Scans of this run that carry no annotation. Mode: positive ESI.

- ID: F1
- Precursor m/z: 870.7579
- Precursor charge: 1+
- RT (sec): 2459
Mass | RelativeIntensity
--- | ---
573.5390 | 100
597.5310 | 63
575.5991 | 62
599.5270 | 55
575.2971 | 35
549.4940 | 34
81.0681 | 26
571.4570 | 23
95.0720 | 22
313.2150 | 21
184.0541 | 18
870.7560 | 15
97.0770 | 15
109.1380 | 14
137.1780 | 13
93.0621 | 11
337.0840 | 11
175.0960 | 10

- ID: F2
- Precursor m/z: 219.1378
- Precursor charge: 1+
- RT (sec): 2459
Mass | RelativeIntensity
--- | ---
100.0810 | 100
156.0151 | 42
112.0640 | 33
174.0990 | 21
110.9921 | 20
84.0330 | 15
101.0451 | 14
54.9490 | 12
83.0090 | 12
128.9980 | 11
155.0020 | 10
162.0131 | 9
102.0061 | 8
56.0090 | 7
129.9590 | 7
203.0451 | 6
123.1561 | 6
173.0180 | 5

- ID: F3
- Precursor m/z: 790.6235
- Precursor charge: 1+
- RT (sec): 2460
Mass | RelativeIntensity
--- | ---
184.0410 | 100
184.9861 | 20
186.1220 | 13
731.5480 | 9
649.5780 | 6
86.1010 | 5
519.2161 | 3
87.1050 | 3
125.0240 | 2

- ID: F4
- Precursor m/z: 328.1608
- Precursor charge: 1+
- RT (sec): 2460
Mass | RelativeIntensity
--- | ---
239.0970 | 100
221.1501 | 84
225.0380 | 43
98.9980 | 20
91.0321 | 10
56.9730 | 10
252.0320 | 7
227.1140 | 7
85.0390 | 6
267.9791 | 6
70.9021 | 5
68.9600 | 5
286.0860 | 5
229.9360 | 4
95.0121 | 4
223.1021 | 4
175.9400 | 4
138.9410 | 3

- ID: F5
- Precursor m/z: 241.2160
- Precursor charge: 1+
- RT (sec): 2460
Mass | RelativeIntensity
--- | ---
56.9680 | 100
54.9660 | 56
68.9810 | 49
185.0250 | 45
83.0971 | 41
97.0240 | 41
105.0401 | 40
94.9910 | 38
109.0110 | 37
195.0990 | 35
199.0801 | 31
66.9710 | 30
111.1110 | 28
85.0561 | 26
158.9711 | 26
71.0550 | 25
81.0620 | 25
148.9410 | 25

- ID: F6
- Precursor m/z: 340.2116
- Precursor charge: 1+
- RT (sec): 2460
Mass | RelativeIntensity
--- | ---
56.9660 | 100
249.2120 | 65
100.1100 | 54
83.1070 | 52
210.1740 | 52
227.2661 | 48
109.0860 | 43
221.0960 | 42
277.0520 | 42
213.1580 | 38
192.9781 | 35
71.0691 | 34
97.1090 | 31
149.1061 | 28
182.0850 | 28
147.0340 | 24
209.2030 | 24
101.9890 | 22

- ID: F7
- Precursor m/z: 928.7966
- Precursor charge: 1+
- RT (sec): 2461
Mass | RelativeIntensity
--- | ---
102.1080 | 100
85.0981 | 17
184.0770 | 12
75.0761 | 11
650.4630 | 9
100.0680 | 7
600.6121 | 7
83.0841 | 7
912.8560 | 6
578.7490 | 6
306.1620 | 5
407.4970 | 5
626.5610 | 5
282.9590 | 4
87.9981 | 4
599.4891 | 4
601.4580 | 3
651.3490 | 3

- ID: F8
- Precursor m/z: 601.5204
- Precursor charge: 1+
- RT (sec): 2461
Mass | RelativeIntensity
--- | ---
95.0721 | 100
81.0960 | 93
66.9810 | 56
109.0230 | 54
83.1120 | 45
135.1210 | 42
97.0720 | 40
121.0270 | 35
68.9800 | 32
123.0700 | 31
82.0191 | 26
266.1721 | 23
92.9930 | 23
264.1640 | 23
78.9881 | 22
107.0461 | 22
111.0970 | 20
263.2531 | 19

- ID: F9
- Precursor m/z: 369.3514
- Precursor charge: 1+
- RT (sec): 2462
Mass | RelativeIntensity
--- | ---
129.0170 | 100
111.0220 | 76
285.0601 | 46
101.1260 | 44
147.0370 | 43
91.0301 | 30
73.0350 | 30
357.7491 | 27
71.0151 | 21
57.0031 | 19
355.0230 | 18
148.9740 | 12
167.0250 | 7
299.0800 | 6
83.0451 | 6
54.9431 | 5
151.0280 | 4
300.8560 | 4

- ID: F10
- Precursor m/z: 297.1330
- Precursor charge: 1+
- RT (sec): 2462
Mass | RelativeIntensity
--- | ---
227.1460 | 100
225.0720 | 44
81.0030 | 29
73.0601 | 28
91.0411 | 28
283.0980 | 27
57.0171 | 26
280.9980 | 22
226.0500 | 20
69.0211 | 15
95.0980 | 14
93.0130 | 12
120.9511 | 12
83.1091 | 12
97.0340 | 11
279.0770 | 11
70.9720 | 10
111.0660 | 9

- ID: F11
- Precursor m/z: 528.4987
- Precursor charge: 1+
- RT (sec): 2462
Mass | RelativeIntensity
--- | ---
102.0741 | 100
184.0330 | 10
85.0410 | 10
104.1020 | 8
511.3521 | 4
87.0201 | 3
283.3031 | 3
98.9751 | 2
176.9660 | 2
428.7120 | 2

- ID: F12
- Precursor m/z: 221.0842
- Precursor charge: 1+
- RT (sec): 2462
Mass | RelativeIntensity
--- | ---
148.9271 | 100
72.9850 | 19
91.0551 | 17
93.0721 | 8
56.9690 | 7
177.2141 | 7
209.1820 | 6
74.9750 | 5
181.1100 | 5
121.0930 | 5
95.0770 | 4
208.8230 | 4
89.0541 | 3
109.0751 | 3
139.0710 | 3
195.1010 | 3
111.0631 | 3
135.0311 | 3

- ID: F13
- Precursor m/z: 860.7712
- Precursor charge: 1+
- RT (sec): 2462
Mass | RelativeIntensity
--- | ---
565.5880 | 100
563.5211 | 100
564.4910 | 83
603.6161 | 69
602.5250 | 54
591.5780 | 53
562.5090 | 50
563.1061 | 46
184.0730 | 43
109.1211 | 40
590.5540 | 39
95.0780 | 35
575.3491 | 35
264.2641 | 33
577.6080 | 24
564.9401 | 23
86.0091 | 23
574.7540 | 22

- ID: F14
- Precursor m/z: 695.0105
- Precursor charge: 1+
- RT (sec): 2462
Mass | RelativeIntensity
--- | ---
239.0540 | 100
225.0690 | 63
295.0230 | 62
221.1040 | 56
369.0811 | 44
299.1641 | 43
148.9630 | 30
555.9280 | 28
166.9970 | 23
313.0591 | 16
513.8990 | 16
528.9410 | 11
298.7840 | 10
587.9000 | 8
429.8291 | 8
227.0020 | 7
554.9481 | 6
588.2441 | 6

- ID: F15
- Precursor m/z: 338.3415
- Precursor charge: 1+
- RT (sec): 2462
Mass | RelativeIntensity
--- | ---
100.1010 | 100
56.9900 | 81
213.1590 | 58
83.0691 | 45
249.1570 | 39
96.9960 | 38
182.1510 | 37
210.0911 | 36
165.1040 | 36
111.0660 | 35
267.0930 | 35
276.9920 | 32
193.1070 | 32
70.9390 | 29
68.9841 | 28
305.1650 | 27
109.1440 | 25
73.0020 | 23

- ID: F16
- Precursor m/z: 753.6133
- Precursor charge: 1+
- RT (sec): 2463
Mass | RelativeIntensity
--- | ---
184.0891 | 100
185.0170 | 29
186.0190 | 13
570.5950 | 6
86.0601 | 4

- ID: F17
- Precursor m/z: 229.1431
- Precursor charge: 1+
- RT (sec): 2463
Mass | RelativeIntensity
--- | ---
100.0301 | 100
68.9871 | 22
114.0760 | 18
54.9911 | 14
88.1040 | 12
150.9370 | 9
95.0461 | 8
115.0120 | 8
105.1400 | 8
56.9970 | 7
108.0660 | 6
71.0771 | 6
97.1230 | 5
142.1570 | 5
67.0410 | 4
144.9721 | 4
109.0551 | 4
85.0530 | 4

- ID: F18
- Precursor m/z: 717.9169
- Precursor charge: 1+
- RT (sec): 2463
Mass | RelativeIntensity
--- | ---
512.9011 | 100
470.8560 | 90
386.6630 | 77
428.6880 | 65
580.8691 | 65
184.0840 | 54
607.9741 | 53
495.8160 | 38
516.8020 | 37
524.0080 | 36
485.8961 | 35
384.7530 | 30
471.3050 | 30
544.9110 | 29
517.8840 | 24
358.6711 | 24
565.9631 | 24
442.7831 | 23

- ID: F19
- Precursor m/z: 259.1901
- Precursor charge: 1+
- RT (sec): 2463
Mass | RelativeIntensity
--- | ---
122.9900 | 100
160.9611 | 49
110.9410 | 48
175.0950 | 46
129.0431 | 44
121.0960 | 44
56.9071 | 38
146.9740 | 38
95.1031 | 38
184.9760 | 37
105.1070 | 35
119.0710 | 32
81.0770 | 31
69.0240 | 30
159.1521 | 28
54.9781 | 28
133.0450 | 26
58.9781 | 26

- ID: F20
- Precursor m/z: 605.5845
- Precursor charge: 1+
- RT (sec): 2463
Mass | RelativeIntensity
--- | ---
346.2961 | 100
299.3510 | 80
570.7181 | 71
80.9990 | 22
265.2610 | 22
85.0721 | 16
83.0430 | 14
121.1161 | 14
68.9710 | 13
264.1300 | 12
97.1161 | 11
71.0110 | 10
109.0960 | 10
67.0650 | 9
123.0850 | 9
137.1291 | 8
135.0990 | 8
457.8091 | 8

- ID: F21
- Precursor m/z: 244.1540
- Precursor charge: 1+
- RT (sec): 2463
Mass | RelativeIntensity
--- | ---
83.0510 | 100
55.0031 | 84
244.1500 | 48
73.0090 | 23
160.0320 | 23
216.0930 | 12
140.9910 | 10
68.9940 | 9
130.0751 | 7
113.9620 | 7
57.0370 | 7
188.2160 | 7
226.2630 | 7
161.9410 | 7
197.9890 | 6
112.8950 | 6
95.0840 | 6
170.0591 | 5

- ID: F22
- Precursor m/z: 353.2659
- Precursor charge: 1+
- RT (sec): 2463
Mass | RelativeIntensity
--- | ---
99.0480 | 100
94.9821 | 59
96.9230 | 53
100.0980 | 50
233.0340 | 50
109.1180 | 38
111.0900 | 38
57.0621 | 38
335.1170 | 37
70.9660 | 35
68.9940 | 32
177.0710 | 31
85.0290 | 27
255.1490 | 23
121.1300 | 22
311.2411 | 21
275.3340 | 20
170.9600 | 18

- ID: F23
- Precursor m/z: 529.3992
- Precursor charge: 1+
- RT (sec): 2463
Mass | RelativeIntensity
--- | ---
184.0850 | 100
104.1210 | 79
369.3600 | 45
512.3850 | 29
102.1230 | 18
105.0541 | 17
185.1760 | 12
184.8091 | 11
259.2010 | 8
103.0780 | 6
127.0181 | 5
511.9760 | 5
453.4141 | 5
474.3230 | 4
234.2450 | 4
85.0161 | 4
466.9800 | 4
264.1770 | 3

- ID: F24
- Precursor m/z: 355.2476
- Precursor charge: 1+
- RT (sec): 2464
Mass | RelativeIntensity
--- | ---
285.9620 | 100
91.0021 | 59
73.0350 | 55
285.1450 | 28
92.0150 | 24
73.9911 | 23
57.0330 | 22
250.1490 | 17
269.9391 | 15
278.1651 | 12
338.2640 | 10
268.2071 | 9
161.0901 | 9
68.9620 | 9
232.0800 | 8
222.0661 | 7
255.1380 | 7
71.0411 | 6

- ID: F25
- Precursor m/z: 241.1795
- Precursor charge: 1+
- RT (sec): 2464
Mass | RelativeIntensity
--- | ---
56.9480 | 100
223.1211 | 62
97.1071 | 61
54.9101 | 61
83.0291 | 54
70.9880 | 46
95.0791 | 44
69.0090 | 40
111.0830 | 31
181.1551 | 30
104.9020 | 27
213.0131 | 26
185.0710 | 24
85.0440 | 23
121.0280 | 23
66.9920 | 23
157.1810 | 23
113.9510 | 23

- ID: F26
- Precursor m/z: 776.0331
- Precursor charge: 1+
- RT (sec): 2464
Mass | RelativeIntensity
--- | ---
511.0161 | 100
542.9000 | 55
468.8630 | 50
514.9250 | 45
426.7721 | 45
716.0521 | 45
384.7201 | 44
578.9810 | 39
605.9910 | 37
483.8791 | 27
441.7260 | 27
356.6550 | 20
552.9080 | 19
526.9120 | 19
591.9791 | 19
564.8701 | 14
315.3540 | 11
495.9000 | 10

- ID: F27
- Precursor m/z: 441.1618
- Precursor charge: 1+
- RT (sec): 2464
Mass | RelativeIntensity
--- | ---
99.1161 | 100
352.1121 | 44
356.7490 | 16
381.2090 | 7
159.0010 | 7
398.9870 | 3
80.9880 | 3
181.0070 | 3
68.9821 | 3
111.0261 | 3
102.1271 | 2
109.1431 | 2
123.1320 | 2
95.0560 | 2
101.0440 | 2

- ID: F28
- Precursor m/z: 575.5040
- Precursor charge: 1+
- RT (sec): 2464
Mass | RelativeIntensity
--- | ---
95.0640 | 100
81.0360 | 62
109.0900 | 47
71.0730 | 43
67.0331 | 40
83.0920 | 35
97.1040 | 33
123.0940 | 33
121.1210 | 24
85.0321 | 24
239.2700 | 21
69.0070 | 20
264.2591 | 18
149.1340 | 17
96.1290 | 16
135.0840 | 16
137.0500 | 16
93.0190 | 16

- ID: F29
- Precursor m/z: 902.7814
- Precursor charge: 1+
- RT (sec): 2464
Mass | RelativeIntensity
--- | ---
73.9930 | 100
603.4821 | 90
601.6541 | 37
183.9600 | 35
604.4741 | 34
605.4750 | 34
646.5981 | 29
578.4240 | 27
81.0700 | 21
605.8511 | 20
135.1110 | 19
604.9841 | 19
121.0661 | 18
645.3990 | 18
163.1200 | 17
603.9560 | 16
576.5820 | 15
628.5411 | 14

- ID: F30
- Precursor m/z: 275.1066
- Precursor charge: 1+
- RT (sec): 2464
Mass | RelativeIntensity
--- | ---
105.0220 | 100
197.0400 | 55
123.1130 | 27
257.1721 | 26
201.0871 | 20
95.1241 | 16
165.0721 | 14
148.9210 | 13
109.0620 | 13
121.0950 | 13
56.9590 | 12
177.1321 | 12
111.1430 | 10
71.0100 | 9
81.0510 | 9
134.9550 | 8
150.8190 | 8
89.0451 | 8

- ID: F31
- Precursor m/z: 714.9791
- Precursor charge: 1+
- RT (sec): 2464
Mass | RelativeIntensity
--- | ---
425.8400 | 100
509.8911 | 94
383.8110 | 89
467.7720 | 76
577.9150 | 71
541.8781 | 50
440.8051 | 44
605.0160 | 43
355.6940 | 36
590.9510 | 30
563.8260 | 29
513.7200 | 28
398.8091 | 28
399.7280 | 25
382.7480 | 23
369.3800 | 23
514.2170 | 21
562.9150 | 19

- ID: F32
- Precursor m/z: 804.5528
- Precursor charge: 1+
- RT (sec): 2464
Mass | RelativeIntensity
--- | ---
621.5421 | 100
745.5300 | 47
183.9480 | 24
146.9281 | 20
86.0680 | 19
599.4470 | 10
551.2971 | 9
495.3300 | 6
607.4000 | 5
489.3831 | 4
81.0541 | 4
95.0590 | 4
551.8060 | 4
584.8931 | 3
788.1551 | 3
537.3771 | 2
314.2660 | 2
531.4450 | 2

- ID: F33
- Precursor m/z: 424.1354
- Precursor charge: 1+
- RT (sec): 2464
Mass | RelativeIntensity
--- | ---
99.0090 | 100
353.7411 | 28
102.0910 | 9
352.2710 | 9
381.6640 | 8
57.0340 | 8
132.9630 | 7
202.1041 | 6
407.1860 | 6
71.0170 | 6
88.9690 | 5
406.0000 | 5
58.9680 | 5
282.7260 | 4
279.2190 | 4
157.1730 | 4
141.9440 | 3
85.0691 | 3

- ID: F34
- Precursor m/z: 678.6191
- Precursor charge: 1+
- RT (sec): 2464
Mass | RelativeIntensity
--- | ---
554.8800 | 100
470.8010 | 65
512.8491 | 60
381.2130 | 49
527.8740 | 49
386.8610 | 40
428.7590 | 39
401.6690 | 28
184.1210 | 27
95.1040 | 23
484.8660 | 16
255.1480 | 15
135.1110 | 14
358.6910 | 12
311.0580 | 12
400.9641 | 12
229.1441 | 11
201.2160 | 11

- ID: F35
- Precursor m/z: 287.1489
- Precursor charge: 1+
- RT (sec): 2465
Mass | RelativeIntensity
--- | ---
98.9830 | 100
68.9680 | 54
111.0450 | 45
269.0010 | 42
160.9250 | 42
133.1341 | 33
135.1500 | 32
56.9421 | 27
175.1070 | 24
95.0701 | 24
83.0380 | 23
173.0430 | 21
81.0240 | 21
123.0841 | 21
147.1570 | 19
149.0700 | 18
217.1880 | 18
109.1020 | 17

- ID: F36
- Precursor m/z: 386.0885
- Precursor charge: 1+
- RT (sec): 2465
Mass | RelativeIntensity
--- | ---
357.7690 | 100
225.9980 | 43
225.0540 | 39
240.0240 | 24
222.1261 | 21
300.0660 | 16
296.1121 | 13
90.9991 | 13
73.0590 | 11
220.9480 | 9
226.9360 | 9
228.1380 | 9
167.0061 | 8
245.1281 | 7
74.0820 | 7
218.9870 | 7
239.1180 | 7
99.1020 | 7

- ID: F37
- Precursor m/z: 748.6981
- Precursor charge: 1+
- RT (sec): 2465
Mass | RelativeIntensity
--- | ---
184.0231 | 100
102.1071 | 43
624.5211 | 13
85.0800 | 10
385.3800 | 8
185.1491 | 5
186.1680 | 5
364.2341 | 5
730.5120 | 4
695.7150 | 4
623.2060 | 4
339.1110 | 3
168.9990 | 3
74.0880 | 3
109.0181 | 3
107.0671 | 3
147.1660 | 2
671.1450 | 2

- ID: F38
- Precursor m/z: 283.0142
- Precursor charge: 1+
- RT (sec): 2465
Mass | RelativeIntensity
--- | ---
142.1151 | 100
88.0400 | 37
54.9641 | 10

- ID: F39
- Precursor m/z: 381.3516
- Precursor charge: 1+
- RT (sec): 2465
Mass | RelativeIntensity
--- | ---
95.0851 | 100
80.9931 | 73
83.0730 | 73
97.0741 | 69
69.0220 | 68
109.0721 | 62
161.1690 | 49
121.0510 | 49
135.0730 | 47
57.0350 | 41
67.0120 | 40
147.1590 | 37
149.1720 | 35
54.9821 | 34
122.9690 | 34
111.0820 | 30
107.0870 | 30
163.0950 | 27

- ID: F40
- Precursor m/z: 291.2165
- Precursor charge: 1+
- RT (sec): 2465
Mass | RelativeIntensity
--- | ---
121.0680 | 100
56.9740 | 36
197.0780 | 33
273.0980 | 29
58.9521 | 20
105.0171 | 19
109.0090 | 16
179.1310 | 16
81.0731 | 14
213.2020 | 13
161.1430 | 12
149.0951 | 12
97.1180 | 11
199.1190 | 10
137.0780 | 9
245.0540 | 8
147.1331 | 8
98.9000 | 8

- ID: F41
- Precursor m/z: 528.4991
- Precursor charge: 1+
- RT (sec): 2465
Mass | RelativeIntensity
--- | ---
184.0800 | 100
104.1281 | 75
511.7030 | 9
86.0571 | 8
511.3190 | 8
124.9780 | 3
346.2951 | 2
185.0720 | 2

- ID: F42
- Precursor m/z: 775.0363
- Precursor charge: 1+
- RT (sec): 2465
Mass | RelativeIntensity
--- | ---
314.2770 | 100
509.9440 | 71
425.8670 | 66
714.9951 | 56
513.8580 | 54
467.8170 | 51
541.9280 | 45
604.9960 | 35
383.7870 | 34
578.0031 | 33
440.8320 | 24
482.7350 | 23
355.8280 | 19
551.9750 | 18
184.0440 | 17
398.6940 | 14
563.8220 | 13
508.9230 | 13

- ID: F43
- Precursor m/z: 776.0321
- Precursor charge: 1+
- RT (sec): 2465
Mass | RelativeIntensity
--- | ---
512.9460 | 100
516.8391 | 77
545.0101 | 74
428.7310 | 51
718.0500 | 48
470.8740 | 47
386.7010 | 43
581.0170 | 39
555.0040 | 32
607.8580 | 31
608.1700 | 30
594.0450 | 19
515.8920 | 17
358.9420 | 16
566.7690 | 15
517.5190 | 15
402.7240 | 15
528.7740 | 14

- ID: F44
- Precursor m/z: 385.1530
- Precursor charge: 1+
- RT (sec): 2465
Mass | RelativeIntensity
--- | ---
227.0400 | 100
241.1160 | 42
300.9430 | 42
148.9940 | 32
224.9290 | 31
297.0621 | 30
73.0370 | 28
225.2470 | 28
298.1870 | 26
222.9320 | 25
221.1480 | 24
226.0681 | 23
245.9131 | 20
239.0770 | 19
90.9850 | 18
298.8800 | 17
166.9870 | 16
331.1500 | 16

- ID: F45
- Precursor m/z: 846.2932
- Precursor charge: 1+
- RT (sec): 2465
Mass | RelativeIntensity
--- | ---
573.4800 | 100
549.5120 | 76
575.5550 | 68
547.4940 | 26
239.0410 | 19
601.5770 | 18
551.4800 | 18
95.0980 | 16
81.0681 | 14
83.0500 | 13
577.6801 | 13
298.9621 | 12
109.0620 | 11
225.0330 | 10
149.1010 | 9
237.1460 | 9
123.0750 | 8
286.2010 | 8

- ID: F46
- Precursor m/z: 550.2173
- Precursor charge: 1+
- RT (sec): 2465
Mass | RelativeIntensity
--- | ---
384.7851 | 100
426.8151 | 72
468.8690 | 41
511.0460 | 21
357.2160 | 8
240.1201 | 8
223.0970 | 7
221.0580 | 6
239.1140 | 6
372.1340 | 6
241.0211 | 5
225.0000 | 5
384.1171 | 4
227.0831 | 4
469.4390 | 3
222.2070 | 3
228.1061 | 3
297.1410 | 3

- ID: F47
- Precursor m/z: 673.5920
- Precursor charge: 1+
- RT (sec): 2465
Mass | RelativeIntensity
--- | ---
381.7250 | 100
369.6880 | 85
507.8980 | 74
175.2070 | 64
522.9550 | 62
108.9650 | 55
215.1991 | 52
273.2021 | 45
161.0451 | 45
549.9020 | 41
301.3491 | 40
147.1100 | 38
382.1150 | 37
93.0110 | 36
465.8800 | 36
313.3071 | 35
304.9160 | 33
509.7860 | 33

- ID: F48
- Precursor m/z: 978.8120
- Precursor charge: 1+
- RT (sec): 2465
Mass | RelativeIntensity
--- | ---
100.0571 | 100
348.9120 | 49
463.2730 | 42
776.9320 | 41
385.0431 | 37
796.4990 | 37
695.1300 | 36
713.8010 | 34
122.0981 | 31
710.2090 | 30
524.2971 | 30
628.9650 | 30
338.9370 | 28
719.5970 | 27
450.8630 | 26
159.1631 | 26
545.4780 | 25
371.2750 | 25

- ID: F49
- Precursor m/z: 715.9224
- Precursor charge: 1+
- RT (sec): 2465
Mass | RelativeIntensity
--- | ---
510.9120 | 100
426.8210 | 90
384.7910 | 88
468.8670 | 64
606.0690 | 50
578.9060 | 50
356.7280 | 45
514.7401 | 38
542.9720 | 33
441.6750 | 26
400.7260 | 24
483.8860 | 23
563.9570 | 22
564.8550 | 22
399.8250 | 22
591.9890 | 22
536.9020 | 18
399.4110 | 16

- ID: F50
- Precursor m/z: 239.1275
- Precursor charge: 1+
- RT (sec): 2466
Mass | RelativeIntensity
--- | ---
221.0981 | 100
90.9680 | 74
57.0530 | 51
89.1261 | 48
105.0640 | 35
72.9740 | 30
133.1250 | 27
123.0570 | 26
81.0601 | 24
68.9910 | 21
109.0980 | 21
119.0540 | 21
179.0120 | 18
121.1190 | 17
137.0141 | 16
183.0730 | 15
160.9411 | 14
211.1281 | 14

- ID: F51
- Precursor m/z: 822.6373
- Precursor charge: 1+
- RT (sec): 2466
Mass | RelativeIntensity
--- | ---
184.0650 | 100
549.4271 | 26
577.4750 | 16
523.5031 | 14
525.5291 | 11
551.2950 | 11
551.7300 | 9
524.5790 | 9
522.6070 | 9
548.4421 | 9
639.6080 | 7
576.4941 | 7
579.5410 | 6
550.5210 | 6
547.6110 | 6
135.1420 | 5
185.0440 | 5
95.0971 | 5

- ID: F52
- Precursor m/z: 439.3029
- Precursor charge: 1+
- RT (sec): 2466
Mass | RelativeIntensity
--- | ---
383.2340 | 100
326.9650 | 53
327.3040 | 34
379.1760 | 19
102.0980 | 12
89.0601 | 7
95.1300 | 7
71.0511 | 6
177.0350 | 5
113.0900 | 4
345.0090 | 3
421.2270 | 3
166.9611 | 3
109.0070 | 3
133.0571 | 3
68.9410 | 3
337.1900 | 2
243.1540 | 2

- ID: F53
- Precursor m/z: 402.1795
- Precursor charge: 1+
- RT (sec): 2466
Mass | RelativeIntensity
--- | ---
99.0130 | 100
226.0470 | 93
296.1140 | 80
224.9521 | 70
240.0740 | 70
222.1050 | 49
221.0661 | 48
100.0550 | 40
171.1220 | 35
239.0831 | 34
300.0820 | 30
148.9761 | 29
72.9510 | 19
314.1000 | 17
149.9540 | 16
228.0230 | 14
168.0790 | 13
227.0050 | 13

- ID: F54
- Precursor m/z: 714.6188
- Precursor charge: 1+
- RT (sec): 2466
Mass | RelativeIntensity
--- | ---
369.4540 | 100
509.9170 | 48
467.8960 | 43
425.7410 | 38
605.0670 | 36
383.7990 | 36
482.8220 | 26
577.8541 | 24
513.8171 | 18
551.3970 | 14
175.1241 | 12
541.8510 | 12
440.7830 | 12
441.6590 | 11
135.0200 | 10
149.0670 | 10
441.2110 | 10
121.0230 | 9

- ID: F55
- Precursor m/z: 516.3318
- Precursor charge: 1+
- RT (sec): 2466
Mass | RelativeIntensity
--- | ---
102.0950 | 100
355.3340 | 29
119.0670 | 22
327.2730 | 10
135.0930 | 7
415.2180 | 3
331.0291 | 3
415.6750 | 3
498.5410 | 3
471.0101 | 3
284.2260 | 2
155.1470 | 2
85.0610 | 2
319.3150 | 2
353.2961 | 2

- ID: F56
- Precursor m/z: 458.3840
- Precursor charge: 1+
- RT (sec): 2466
Mass | RelativeIntensity
--- | ---
127.1090 | 100
203.1250 | 52
181.0120 | 52
308.3700 | 46
308.0230 | 29
88.0000 | 28
109.1211 | 17
153.1001 | 16
198.8620 | 16
193.9970 | 15
71.0831 | 13
74.0100 | 13
402.0311 | 12
385.1181 | 11
89.0511 | 9
315.0890 | 9
119.0820 | 8
226.2800 | 8

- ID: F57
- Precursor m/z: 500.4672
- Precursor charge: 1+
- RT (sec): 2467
Mass | RelativeIntensity
--- | ---
74.0161 | 100
102.1020 | 12
203.1890 | 12
58.9220 | 6
413.0220 | 4
358.7500 | 3
482.2161 | 3
444.6710 | 3
154.8620 | 2
80.9481 | 2
357.0210 | 2
482.8320 | 2
444.2211 | 2

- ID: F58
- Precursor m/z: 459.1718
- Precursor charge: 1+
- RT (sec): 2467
Mass | RelativeIntensity
--- | ---
383.3030 | 100
159.0270 | 74
225.0000 | 67
239.1261 | 55
149.0400 | 55
240.0231 | 49
167.0110 | 48
300.2300 | 47
225.9770 | 46
221.0210 | 43
299.0461 | 39
222.0321 | 34
370.2080 | 23
296.1270 | 21
72.9951 | 20
150.0720 | 19
167.9760 | 18
299.6781 | 15

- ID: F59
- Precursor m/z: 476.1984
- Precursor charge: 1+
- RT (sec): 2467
Mass | RelativeIntensity
--- | ---
142.0560 | 100
372.0290 | 71
227.0690 | 52
240.0810 | 47
149.0380 | 39
225.0410 | 37
240.9691 | 37
227.9980 | 36
297.1011 | 36
123.1590 | 33
151.0330 | 33
238.9340 | 32
221.1520 | 31
284.7590 | 31
298.1541 | 28
461.2961 | 26
224.0980 | 25
167.0361 | 25

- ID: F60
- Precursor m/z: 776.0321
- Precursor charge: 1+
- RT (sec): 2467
Mass | RelativeIntensity
--- | ---
513.8800 | 100
718.9580 | 74
470.9711 | 67
471.7580 | 58
486.8381 | 50
427.6830 | 47
516.7631 | 47
595.3030 | 38
428.8031 | 38
386.4630 | 33
507.4611 | 33
760.9970 | 30
522.7480 | 30
581.7090 | 29
149.0340 | 29
539.8760 | 28
514.6760 | 27
545.9170 | 27

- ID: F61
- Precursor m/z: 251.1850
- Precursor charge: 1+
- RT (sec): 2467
Mass | RelativeIntensity
--- | ---
235.1220 | 100
196.0180 | 63
234.1060 | 56
56.9510 | 55
224.1920 | 46
59.9621 | 39
101.0451 | 31
150.0360 | 30
149.1641 | 25
87.0290 | 19
210.0960 | 18
164.0870 | 18
107.0731 | 15
191.2291 | 14
95.0460 | 14
209.1190 | 14
177.9300 | 13
121.0201 | 12

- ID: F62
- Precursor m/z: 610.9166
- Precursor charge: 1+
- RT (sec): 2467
Mass | RelativeIntensity
--- | ---
356.1000 | 100
355.0380 | 75
514.8910 | 20
285.9060 | 18
285.0880 | 16
484.1160 | 13
468.6920 | 12
240.0740 | 12
222.0490 | 12
299.9140 | 11
542.7050 | 10
239.2691 | 10
221.0550 | 10
415.9481 | 9
441.9171 | 9
435.6900 | 9
510.9150 | 9
420.0210 | 8

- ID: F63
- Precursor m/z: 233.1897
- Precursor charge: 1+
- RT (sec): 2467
Mass | RelativeIntensity
--- | ---
57.0160 | 100
177.0121 | 73
191.0680 | 44
121.0980 | 41
163.0620 | 39
187.0941 | 38
177.9541 | 36
95.0270 | 36
69.0231 | 33
134.9920 | 31
59.0140 | 30
131.1490 | 29
158.9721 | 28
214.9500 | 28
104.9850 | 23
107.0450 | 22
119.0731 | 21
109.0810 | 20

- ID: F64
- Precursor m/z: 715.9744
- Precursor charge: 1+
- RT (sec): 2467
Mass | RelativeIntensity
--- | ---
510.9661 | 100
426.7921 | 86
384.7800 | 83
468.8930 | 72
578.9220 | 68
606.0400 | 36
514.8721 | 36
483.9060 | 34
441.7881 | 34
542.9140 | 28
399.7350 | 28
592.0320 | 22
356.9091 | 21
400.7161 | 18
564.9691 | 17
563.9041 | 13
536.7480 | 11
521.8140 | 11

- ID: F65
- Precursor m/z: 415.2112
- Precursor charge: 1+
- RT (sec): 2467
Mass | RelativeIntensity
--- | ---
119.0510 | 100
120.0700 | 64
345.8380 | 9
91.0680 | 8
73.0170 | 4
128.9960 | 4
110.8850 | 4
398.3260 | 4
202.2160 | 3
147.0480 | 3
99.0841 | 3
215.1410 | 3
70.9590 | 3
346.2660 | 3
201.9010 | 3
261.1940 | 3
123.0581 | 3
85.1010 | 3

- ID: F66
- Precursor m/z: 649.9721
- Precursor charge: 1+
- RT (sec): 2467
Mass | RelativeIntensity
--- | ---
550.0391 | 100
522.9000 | 42
465.8840 | 31
508.1060 | 29
581.9371 | 28
381.8401 | 27
423.7450 | 24
457.0921 | 15
399.6741 | 15
266.1951 | 15
480.7101 | 15
507.7720 | 12
518.2060 | 11
400.8380 | 10
413.8260 | 10
589.9870 | 9
508.9350 | 9
622.1130 | 9

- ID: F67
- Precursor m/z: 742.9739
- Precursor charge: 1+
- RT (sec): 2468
Mass | RelativeIntensity
--- | ---
619.9250 | 100
742.9691 | 100
537.9950 | 99
510.8510 | 94
495.9540 | 84
453.8860 | 37
184.0030 | 37
427.0280 | 32
577.7711 | 26
412.0870 | 22
524.9040 | 21
468.9490 | 21
482.7540 | 20
509.8120 | 18
536.8190 | 18
410.7711 | 15
468.5421 | 15
398.7701 | 13

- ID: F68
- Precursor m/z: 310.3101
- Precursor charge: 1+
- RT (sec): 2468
Mass | RelativeIntensity
--- | ---
101.0190 | 100
310.3100 | 95
59.0190 | 53
56.9751 | 51
97.0240 | 27
68.9980 | 27
81.1080 | 23
83.0880 | 20
265.1980 | 19
111.1081 | 18
123.0120 | 15
71.0361 | 12
59.9790 | 12
135.1190 | 12
163.0630 | 11
264.8840 | 11
95.1251 | 10
240.0961 | 10

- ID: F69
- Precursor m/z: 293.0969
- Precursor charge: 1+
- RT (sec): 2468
Mass | RelativeIntensity
--- | ---
123.0461 | 100
101.1210 | 81
149.0610 | 32
57.0170 | 14
58.9391 | 13
197.1530 | 12
251.0800 | 9
237.0000 | 9
121.1050 | 8
81.0461 | 8
180.8830 | 7
85.0430 | 7
275.2280 | 7
69.0240 | 7
219.0870 | 7
83.0820 | 6
95.0461 | 6
233.1011 | 6

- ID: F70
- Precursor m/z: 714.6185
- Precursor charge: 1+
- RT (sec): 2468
Mass | RelativeIntensity
--- | ---
510.9481 | 100
426.8800 | 91
384.6950 | 89
468.8770 | 75
578.9431 | 75
605.9960 | 47
542.9020 | 41
483.9520 | 41
514.9611 | 40
399.7540 | 31
564.9040 | 30
591.9510 | 29
441.9310 | 29
400.6720 | 22
356.8130 | 19
564.0230 | 18
370.3350 | 17
472.8070 | 16

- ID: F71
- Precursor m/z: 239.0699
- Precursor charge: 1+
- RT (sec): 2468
Mass | RelativeIntensity
--- | ---
221.1490 | 100
91.1170 | 65
44.9121 | 57
57.0280 | 45
105.0301 | 44
89.0110 | 43
73.0121 | 30
59.0690 | 19
97.0410 | 19
123.1280 | 19
161.0440 | 18
133.0470 | 18
81.0090 | 18
108.9820 | 17
193.0821 | 16
68.9770 | 16
178.9980 | 14
183.0830 | 14

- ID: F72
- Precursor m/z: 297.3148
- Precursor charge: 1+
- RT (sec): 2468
Mass | RelativeIntensity
--- | ---
227.1160 | 100
225.0460 | 49
54.9900 | 48
73.0421 | 36
56.9880 | 34
80.9970 | 29
68.9830 | 28
282.9980 | 22
91.0590 | 22
97.0760 | 21
83.0610 | 20
95.0450 | 19
85.1110 | 18
71.0651 | 16
93.1010 | 14
121.1230 | 14
279.1620 | 14
229.1871 | 13

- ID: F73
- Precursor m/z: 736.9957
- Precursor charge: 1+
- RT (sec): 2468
Mass | RelativeIntensity
--- | ---
718.7740 | 100
658.9720 | 71
552.8641 | 63
468.8081 | 38
619.8580 | 29
426.7480 | 26
616.8320 | 25
511.0550 | 24
525.8360 | 24
384.9540 | 22
400.6790 | 22
441.7620 | 20
340.1631 | 20
385.8751 | 18
537.9120 | 14
368.3200 | 13
556.0110 | 13
687.2510 | 13

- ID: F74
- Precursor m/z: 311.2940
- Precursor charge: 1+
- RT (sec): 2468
Mass | RelativeIntensity
--- | ---
238.9420 | 100
221.0750 | 81
224.9400 | 49
91.0560 | 20
72.9970 | 18
56.9810 | 11
227.0641 | 10
68.9970 | 7
83.0360 | 6
71.0900 | 5
293.1570 | 4
111.0831 | 3
81.0621 | 3
255.1050 | 3
123.0040 | 3
149.0650 | 3
101.0220 | 3
237.0630 | 3

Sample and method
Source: Homo sapiens
Instrument: Orbitrap Eclipse
Sample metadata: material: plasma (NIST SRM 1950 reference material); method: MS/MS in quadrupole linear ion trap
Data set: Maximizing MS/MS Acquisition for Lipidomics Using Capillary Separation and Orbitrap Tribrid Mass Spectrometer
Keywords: lipidomics, nanoLC, tribrid instrument
